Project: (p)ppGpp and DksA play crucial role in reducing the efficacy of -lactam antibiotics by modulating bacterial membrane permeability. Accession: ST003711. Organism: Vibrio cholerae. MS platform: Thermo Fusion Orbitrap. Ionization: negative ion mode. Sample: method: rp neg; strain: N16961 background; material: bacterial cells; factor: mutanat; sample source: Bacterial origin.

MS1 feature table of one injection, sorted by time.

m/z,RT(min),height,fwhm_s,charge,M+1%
250.9950,11.33,1.4e4,76,-,-
523.0009,11.33,1.2e4,69,-,-
335.0138,11.33,1.0e4,71,-,-
417.0168,11.33,9.3e3,56,-,-
433.0116,11.33,9.0e3,80,-,-
513.0185,11.33,8.7e3,37,-,-
759.4432,11.33,8.3e3,12,-,-
210.9999,11.33,8.1e3,43,-,-
549.0171,11.33,7.4e3,53,-,-
615.0090,11.33,6.9e3,7,-,-
796.5112,11.33,6.8e3,18,-,-
267.0063,11.33,6.6e3,69,-,-
669.0172,11.33,6.5e3,11,-,-
339.0085,11.33,6.4e3,32,-,-
178.9936,11.33,6.1e3,28,-,-
349.0131,11.33,5.8e3,25,-,-
401.0418,11.33,5.6e3,12,-,-
672.4696,11.36,2.8e4,49,-,-
349.2418,11.36,2.7e4,16,-,-
146.9232,11.36,2.2e4,60,-,-
212.9956,11.36,1.3e4,81,-,-
595.5063,11.36,1.3e4,11,-,-
307.1951,11.36,1.3e4,12,-,-
419.0324,11.36,1.3e4,46,-,-
283.0013,11.36,1.2e4,55,-,-
810.5273,11.36,1.2e4,53,-,-
401.0056,11.36,1.1e4,94,-,-
334.9936,11.36,1.0e4,51,-,-
386.9901,11.36,1.0e4,60,-,-
418.9961,11.36,9.5e3,67,-,-
583.0390,11.36,9.3e3,41,-,-
465.0180,11.36,9.0e3,64,-,-
173.0819,11.36,8.2e3,88,-,-
246.9812,11.36,7.1e3,30,-,-
356.9991,11.36,6.7e3,25,-,-
633.0358,11.36,6.5e3,37,-,-
205.0094,11.36,6.5e3,65,-,-
92.0076,11.36,6.2e3,79,-,-
734.5064,11.36,6.1e3,28,-,-
777.5962,11.39,1.8e4,37,1,56
